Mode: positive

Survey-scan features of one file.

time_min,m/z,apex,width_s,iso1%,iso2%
0.18,135.946,2.9e1,9,-,-
0.19,139.967,2.9e1,5,-,-
0.19,182.967,3.1e1,5,-,-
0.20,128.951,5.8e1,11,-,-
0.23,158.002,7.5e1,29,-,-
0.34,128.952,5.1e1,4,-,-
0.34,145.932,4.0e1,10,-,-
0.43,186.955,4.7e1,17,-,-
0.44,143.958,3.9e1,25,-,-
0.50,128.949,4.9e1,5,-,-
0.51,143.959,3.4e1,15,-,-
0.55,118.942,4.1e1,32,-,-
0.58,128.950,5.4e1,19,9,-
0.58,145.930,3.8e1,7,-,-
0.58,142.962,3.3e1,20,-,-
0.68,112.112,8.5e1,4,-,-
0.70,129.138,8.3e1,5,-,-
0.71,498.888,7.3e1,4,-,-
0.71,542.859,7.2e1,3,-,-
0.71,132.999,6.9e1,4,-,-
0.71,152.038,5.1e1,4,-,-
0.71,614.859,4.9e1,3,-,-
0.72,643.852,1.2e2,3,-,-
0.72,656.835,1.2e2,2,52,-
0.72,654.838,1.2e2,4,-,-
0.72,386.913,1.1e2,3,-,-
0.72,110.265,1.1e2,4,-,-
0.72,269.944,1.1e2,3,-,-
0.72,296.937,1.1e2,4,-,-
0.72,540.861,1.0e2,3,-,-
0.72,612.866,1.0e2,2,-,-
0.72,655.838,9.3e1,4,-,-
0.72,110.312,9.0e1,3,-,-
0.72,398.896,9.0e1,3,-,-
0.72,496.895,8.6e1,4,-,-
0.72,105.003,8.4e1,4,-,-
0.72,100.024,8.2e1,5,-,-
0.72,123.041,8.2e1,4,-,-
0.72,450.884,8.1e1,3,-,-
0.72,298.938,7.3e1,3,-,-
0.72,428.886,6.3e1,3,-,-
0.72,497.892,6.3e1,3,-,-
0.72,214.913,6.1e1,4,-,-
0.72,541.865,6.1e1,3,-,-
0.72,451.888,5.5e1,3,-,-
0.72,754.829,5.0e1,2,-,-
0.72,670.809,4.9e1,3,-,-
0.72,399.896,4.8e1,2,-,-
0.72,239.963,4.8e1,4,-,-
0.72,442.868,4.6e1,3,-,-
0.72,156.017,4.1e1,4,-,-
0.72,271.945,3.8e1,3,-,-
0.72,153.034,3.7e1,4,-,-
0.72,769.807,3.4e1,2,-,-
0.72,354.922,3.1e1,2,-,-
0.72,626.833,3.0e1,2,-,-
0.73,129.024,5.5e1,5,-,-
0.73,263.930,5.2e1,4,-,-
0.73,130.019,4.7e1,4,-,-
0.73,115.991,4.7e1,5,-,-
0.73,499.884,4.1e1,3,-,-
0.73,453.884,3.5e1,3,-,-
0.74,116.989,4.6e1,3,-,-
0.79,294.840,1.3e2,3,-,-
0.79,207.891,8.5e1,2,-,-
0.79,1438.192,6.0e1,3,-,-
0.84,131.055,8.2e1,3,-,-
0.84,184.074,5.5e1,3,-,-
0.85,105.112,1.2e2,4,-,-
0.85,104.401,4.6e1,2,-,-
0.85,176.893,3.7e1,4,-,-
0.85,104.357,8.6e1,2,-,-
0.85,102.053,6.4e1,3,-,-
0.85,604.996,4.7e1,5,-,-
0.85,270.196,4.5e1,2,-,-
0.86,214.058,1.2e2,3,-,-
0.86,348.765,4.3e1,4,-,-
0.87,219.025,5.0e1,6,-,-
0.90,301.037,7.4e1,3,-,-
0.92,490.161,1.4e2,4,-,-
0.92,117.072,1.3e2,3,-,-
0.92,1138.145,1.0e2,3,-,-
0.92,1211.046,6.3e1,3,-,-
0.92,476.145,6.1e1,3,-,-
0.92,1198.173,6.0e1,3,-,-
0.92,489.173,6.0e1,3,-,-
0.92,174.038,6.0e1,3,-,-
0.92,799.044,3.9e1,3,-,-
0.92,106.050,3.8e1,4,-,-
0.93,775.059,1.4e2,2,-,-
0.93,713.075,1.2e2,5,-,-
0.93,263.083,1.2e2,6,-,-
0.93,300.091,9.1e1,2,-,-
0.93,1042.119,8.8e1,3,-,-
0.93,659.070,8.0e1,2,-,-
0.93,232.987,7.6e1,3,-,-
0.93,137.045,7.5e1,2,-,-
0.93,448.150,7.4e1,4,-,-
0.93,346.078,6.9e1,4,-,-
0.93,163.058,3.9e1,4,-,-
0.93,134.041,3.7e1,4,-,-
0.94,482.091,1.3e2,2,-,-
0.94,127.038,1.2e2,3,-,-
0.94,804.099,8.2e1,3,-,-
0.94,415.995,5.5e1,2,-,-
0.94,338.047,5.4e1,4,-,-
0.94,163.061,4.6e1,3,-,-
0.94,847.963,4.6e1,4,-,-
0.94,780.039,4.0e1,4,-,-
0.94,225.010,3.5e1,3,-,-
0.95,501.929,4.6e1,2,-,-
0.95,542.056,3.6e1,3,-,-
0.95,189.034,3.3e1,6,-,-
0.96,431.957,6.0e1,3,-,-
0.96,562.056,5.9e1,4,-,-
0.96,494.997,4.5e1,4,-,-
0.97,589.870,5.1e1,4,-,-
0.97,332.126,4.8e1,5,-,-
0.99,118.085,1.2e2,4,-,-
1.00,277.022,5.0e1,4,-,-
1.01,230.989,7.0e1,10,-,-
1.02,193.924,2.9e1,4,-,-
1.05,431.956,8.7e1,7,-,-
1.06,430.952,6.1e1,10,-,-
1.06,157.012,3.0e1,8,-,-
1.12,175.120,7.1e1,7,-,-
1.12,131.033,3.0e1,10,-,-
1.13,346.036,5.9e1,6,-,-
1.13,141.020,3.1e1,4,-,-
1.16,162.022,4.1e1,7,-,-
1.16,277.023,3.6e1,9,-,-
1.18,193.929,2.9e1,15,-,-
1.18,263.014,6.0e1,7,-,-
1.19,158.002,3.0e1,15,-,-
1.22,229.947,5.1e1,4,-,-
1.22,129.018,3.1e1,8,-,-
1.23,177.039,6.3e1,5,-,-
1.23,141.016,6.0e1,5,-,-
1.26,158.962,4.9e1,4,-,-
1.29,382.034,1.1e2,2,-,-
1.29,477.946,1.0e2,2,-,-
1.29,396.986,9.2e1,3,-,-
1.29,118.032,5.5e1,3,-,-
1.29,479.948,3.2e1,3,-,-
1.30,162.071,3.6e1,4,-,-
1.33,128.951,4.3e1,12,-,-
1.33,377.039,3.2e1,5,-,-
1.34,130.966,4.2e1,11,-,-
1.34,332.127,3.4e1,4,-,-
1.35,158.004,3.5e1,9,-,-
1.40,175.118,3.1e1,12,-,-
1.40,143.959,3.2e1,15,-,-
1.41,332.128,3.3e1,11,-,-
1.42,233.054,1.0e2,4,-,-
1.43,277.028,5.8e1,4,-,-
1.43,346.042,5.3e1,7,-,-
1.43,104.053,3.7e1,5,-,-
1.44,150.057,1.2e2,6,17,-
1.44,251.065,1.1e2,8,11,9
1.44,162.021,1.0e2,8,-,-
1.44,133.030,9.3e1,7,11,-
1.44,362.003,4.7e1,7,37,22
1.45,668.059,4.7e1,3,-,-
1.46,233.057,1.3e2,5,-,-
1.46,615.150,1.1e2,6,28,-
1.46,308.513,6.9e1,5,-,-
1.46,360.999,4.6e1,5,-,-
1.46,308.590,4.2e1,3,-,-
1.46,669.074,3.5e1,7,-,-
1.47,340.073,1.0e2,8,17,-
1.49,664.095,1.1e2,6,26,-
1.49,277.026,4.2e1,6,-,-
1.51,482.090,1.0e2,9,-,-
1.51,123.054,3.1e1,5,-,-
1.51,524.043,3.0e1,6,-,-
1.51,524.035,3.6e1,6,-,-
1.51,542.047,2.9e1,6,-,-
1.52,428.025,4.3e1,4,-,-
1.52,118.942,2.9e1,20,-,-
1.57,145.932,3.2e1,15,-,-
1.62,118.940,2.9e1,2,-,-
1.65,117.935,3.3e1,12,-,-
1.67,228.965,6.2e1,7,-,-
1.67,186.955,3.2e1,10,-,-
1.67,211.961,6.1e1,6,-,-
1.72,308.084,4.4e1,6,-,-
1.77,186.959,3.6e1,19,-,-
1.79,277.059,3.6e1,5,-,-
1.80,130.049,6.1e1,15,-,-
1.83,184.975,3.6e1,5,-,-
1.88,613.142,1.1e2,3,37,-
1.88,165.053,1.0e2,4,-,-
1.88,308.080,8.9e1,3,-,-
1.88,484.101,8.1e1,4,-,-
1.88,312.126,7.1e1,4,-,-
1.88,136.075,3.9e1,3,-,-
1.89,355.061,4.5e1,3,-,-
1.90,166.069,5.4e1,4,-,-
1.91,328.119,4.2e1,3,-,-
1.91,333.127,2.9e1,3,-,-
1.92,332.128,9.0e1,4,-,-
1.96,158.002,8.5e1,23,-,-
1.96,263.032,3.2e1,5,-,-
1.99,241.151,4.1e1,13,20,-
2.00,187.052,5.8e1,3,-,-
2.00,138.090,5.7e1,4,-,-
2.00,473.198,6.6e1,3,-,-
2.01,143.033,3.0e1,3,-,-
2.03,149.042,4.2e1,3,-,-
2.04,116.069,9.0e1,3,-,-
2.04,148.051,6.4e1,4,-,-
2.04,284.095,3.1e1,2,-,-
2.05,241.152,2.9e1,4,-,-
2.06,392.097,3.4e1,4,-,-
2.10,345.120,9.3e1,3,-,-
2.18,124.038,1.2e2,3,-,-
2.18,342.135,8.9e1,4,-,-
2.28,323.055,3.3e1,4,-,-
2.33,182.974,3.1e1,4,-,-
2.35,186.955,5.9e1,42,-,-
2.39,209.042,1.2e2,3,-,-
2.39,130.966,9.0e1,37,-,-
2.39,180.064,7.6e1,3,-,-
2.40,102.012,4.6e1,24,-,-
2.41,164.069,1.3e2,3,-,-
2.41,508.134,6.5e1,3,-,-
2.41,192.065,4.6e1,3,-,-
2.44,125.024,2.9e1,4,-,-
2.45,138.054,6.5e1,3,-,-
2.47,143.039,2.9e1,5,-,-
2.48,391.074,3.1e1,3,-,-
2.50,508.134,7.0e1,3,-,-
2.51,327.043,4.4e1,3,-,-
2.52,127.037,9.5e1,4,-,-
2.52,311.069,7.7e1,3,-,-
2.52,109.028,3.4e1,3,-,-
2.53,461.947,9.6e1,4,16,41
2.53,380.992,7.9e1,3,-,-
2.53,118.031,5.9e1,3,-,-
2.53,166.035,5.0e1,2,-,-
2.55,241.050,6.4e1,2,-,-
2.55,454.156,4.4e1,2,-,-
2.55,485.197,8.5e1,3,26,-
2.56,167.089,1.0e2,3,-,-
2.56,121.084,8.2e1,2,-,-
2.61,158.002,1.1e2,77,-,-
2.63,384.106,1.2e2,3,18,-
2.63,358.082,9.4e1,7,-,-
2.63,342.111,5.3e1,4,-,-
2.64,158.079,1.2e2,5,-,-
2.64,365.182,4.1e1,4,-,-
2.66,111.019,3.6e1,26,-,-
2.70,220.113,1.3e2,3,-,-
2.70,279.095,4.8e1,2,-,-
2.72,282.968,3.3e1,4,-,-
2.73,125.022,8.1e1,4,-,-
2.74,111.020,3.2e1,8,-,-
2.77,130.008,5.1e1,50,-,-
2.82,225.073,4.0e1,3,-,-
2.82,238.092,8.8e1,2,-,-
2.83,188.108,6.2e1,3,-,-
2.84,130.966,8.9e1,53,-,-
2.92,186.955,6.5e1,31,-,-
2.93,102.012,4.5e1,39,-,-
2.93,570.077,3.9e1,3,-,-
2.97,284.986,5.8e1,4,-,-
2.97,434.000,4.7e1,3,-,-
2.98,244.969,3.8e1,4,-,-
3.02,130.065,5.8e1,3,-,-
3.12,392.135,5.9e1,3,22,-
3.14,334.026,1.0e2,3,-,-
3.14,347.122,3.5e1,3,-,-
3.18,382.013,3.2e1,3,-,-
3.20,413.128,4.4e1,2,-,-
3.21,191.032,8.2e1,3,-,-
3.23,130.007,5.5e1,21,-,-
3.23,192.063,2.9e1,4,-,-
3.26,102.011,5.1e1,5,-,-
3.33,1011.146,6.8e1,2,-,-
3.33,518.062,5.7e1,3,-,-
3.33,234.095,5.1e1,3,-,-
3.33,798.104,4.5e1,4,-,-
3.33,997.049,3.7e1,3,-,-
3.34,817.139,1.3e2,2,40,25
3.34,422.011,1.3e2,4,41,-
3.34,1041.106,1.0e2,3,63,-
3.34,185.121,9.2e1,3,-,-
3.34,623.147,6.7e1,2,-,-
3.34,438.113,6.1e1,4,-,-
3.34,449.055,5.4e1,3,-,-
3.34,138.127,4.8e1,3,-,-
3.34,496.098,4.5e1,2,-,-
3.34,916.110,4.3e1,2,-,-
3.34,543.202,3.7e1,2,-,-
3.34,950.001,3.6e1,3,-,-
3.34,503.969,3.3e1,4,-,-
3.35,737.181,3.7e1,3,-,-
3.35,352.086,3.0e1,4,-,-
3.37,193.045,4.8e1,2,-,-
3.42,440.029,7.4e1,3,-,-
3.46,903.238,5.1e1,3,-,-
3.47,111.982,3.1e1,11,-,-
3.48,182.977,2.9e1,5,-,-
3.48,130.966,8.6e1,9,-,-
3.54,757.191,6.7e1,3,-,-
3.59,110.019,3.1e1,11,-,-
3.60,110.017,3.4e1,9,-,-
3.61,102.012,5.3e1,26,-,-
3.62,130.007,6.0e1,24,-,-
3.72,596.150,6.8e1,3,-,-
3.72,207.062,4.2e1,4,-,-
3.73,433.099,1.4e2,3,-,-
3.73,422.129,4.9e1,4,-,-
3.74,364.115,1.0e2,4,-,-
3.74,440.132,9.2e1,3,-,-
3.74,400.001,3.6e1,2,-,-
3.79,521.187,3.0e1,4,-,-
3.80,182.981,3.6e1,4,-,-
3.80,154.987,3.0e1,3,-,-
3.81,398.174,1.1e2,3,-,-
3.81,378.016,9.8e1,3,-,-
3.81,388.241,3.4e1,5,-,-
3.82,207.415,1.3e2,2,-,-
3.82,487.037,1.3e2,3,35,18
3.82,175.037,1.3e2,3,-,-
3.82,673.101,1.2e2,3,-,-
3.82,369.109,1.0e2,4,-,-
3.82,418.160,9.7e1,3,-,-
3.82,797.193,9.4e1,2,-,-
3.82,432.176,8.8e1,4,-,-
3.82,414.073,8.2e1,4,-,-
3.82,207.477,7.0e1,2,-,-
3.82,599.133,6.9e1,3,47,-
3.82,233.082,6.9e1,3,-,-
3.82,602.073,6.3e1,3,-,-
3.82,145.049,4.6e1,2,-,-
3.82,609.616,3.9e1,2,-,-
3.82,459.043,3.2e1,3,-,-
3.83,993.207,7.2e1,3,-,-
3.83,373.108,6.9e1,3,-,-
3.83,174.968,5.8e1,4,-,-
3.83,448.043,4.9e1,3,-,-
3.83,410.098,3.7e1,3,-,-
3.83,799.182,2.9e1,3,-,-
3.85,919.084,1.1e2,2,50,-
3.86,308.106,6.0e1,3,-,-
3.86,532.981,9.6e1,3,-,-
3.86,595.143,3.9e1,4,-,-
3.86,533.994,3.0e1,4,-,-
3.88,757.186,3.6e1,2,-,-
3.91,355.169,9.1e1,2,-,-
3.92,102.012,4.8e1,10,-,-
3.93,111.979,3.1e1,7,-,-
3.96,386.109,1.3e2,3,28,-
3.96,741.190,8.8e1,4,-,-
3.97,224.066,1.3e2,3,-,-
3.97,635.134,1.0e2,2,-,-
3.97,432.175,1.0e2,3,-,-
3.97,790.246,8.6e1,3,-,-
3.97,442.037,5.6e1,4,-,-
3.97,175.038,4.9e1,4,-,-
3.97,798.189,3.4e1,3,-,-
3.97,242.101,3.3e1,3,-,-
3.97,369.110,3.2e1,3,-,-
3.97,174.968,3.1e1,6,-,-
4.00,538.172,1.2e2,4,-,-
4.00,225.148,6.5e1,3,-,-
4.01,387.192,7.5e1,2,-,-
4.01,208.139,6.9e1,3,-,-
4.01,191.032,5.2e1,3,-,-
4.01,149.096,3.6e1,3,-,-
4.02,355.109,7.7e1,2,-,-
4.02,373.122,7.5e1,3,-,-
4.02,343.113,4.7e1,3,-,-
4.03,343.109,4.2e1,4,-,-
4.05,787.189,4.8e1,4,-,-
4.06,154.989,3.3e1,10,-,-
4.08,141.959,8.5e1,54,-,-
4.14,1343.289,1.2e2,4,67,25
4.18,193.046,1.1e2,3,-,-
4.18,326.057,4.8e1,3,-,-
4.19,102.015,5.3e1,5,-,-
4.20,1035.346,5.3e1,4,52,-
4.21,903.244,5.1e1,3,-,-
4.22,102.012,4.5e1,23,-,-
4.22,476.291,4.4e1,2,-,-
4.25,111.984,3.2e1,2,-,-
4.25,162.052,8.6e1,3,-,-
4.26,417.063,4.2e1,5,-,-
4.27,231.045,3.9e1,4,-,-
4.27,417.052,3.4e1,4,-,-
4.27,127.041,3.3e1,4,-,-
4.29,449.096,6.1e1,4,-,-
4.35,575.151,7.7e1,4,-,-
4.35,945.313,3.4e1,3,-,-
4.35,742.198,3.4e1,4,-,-
4.40,443.284,1.1e2,4,27,-
4.40,186.956,7.5e1,30,-,-
4.41,512.185,6.5e1,5,-,-
4.43,741.197,1.3e2,4,46,20
